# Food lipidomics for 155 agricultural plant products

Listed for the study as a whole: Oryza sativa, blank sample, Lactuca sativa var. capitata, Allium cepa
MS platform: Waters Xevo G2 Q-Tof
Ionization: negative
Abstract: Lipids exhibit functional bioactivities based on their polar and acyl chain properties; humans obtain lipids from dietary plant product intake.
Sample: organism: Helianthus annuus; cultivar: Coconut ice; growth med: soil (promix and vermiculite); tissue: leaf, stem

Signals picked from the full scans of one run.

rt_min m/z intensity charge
0.11 219.8471 1.2e3 -
0.20 178.8423 1.5e3 -
0.23 146.9657 1.5e3 -
0.24 179.0537 1.3e3 -
0.24 463.0898 7.3e2 -
0.26 134.0465 1.1e3 -
0.26 393.1557 5.4e3 1
0.26 112.9877 2.7e3 -
0.26 456.1517 2.3e3 1
0.26 128.9599 8.8e2 -
0.29 173.0087 7.0e3 1
0.29 142.9980 4.1e3 -
0.29 129.0209 2.0e3 -
0.29 257.0804 1.8e3 -
0.29 179.0713 1.6e3 -
0.29 293.1048 1.2e3 -
0.29 153.0193 9.2e2 -
0.29 145.0138 8.6e2 -
0.32 421.1508 6.6e4 1
0.32 438.1407 2.2e4 1
0.32 329.0672 1.3e4 1
0.32 423.1637 1.1e4 1
0.32 231.1025 1.1e4 1
0.32 275.0914 1.0e4 1
0.32 345.0619 6.9e3 -
0.32 245.0818 3.8e3 -
0.32 440.1541 3.7e3 -
0.32 203.1075 3.1e3 1
0.32 247.0975 2.5e3 -
0.32 435.1677 2.0e3 -
0.32 441.2474 2.0e3 1
0.32 158.9744 1.6e3 -
0.32 201.0911 1.2e3 -
0.32 263.1292 7.8e2 -
0.36 233.1180 2.5e4 1
0.36 377.1610 2.2e4 1
0.36 411.1210 1.9e4 1
0.36 277.1078 1.4e4 1
0.36 413.1266 9.3e3 -
0.36 379.1758 4.7e3 1
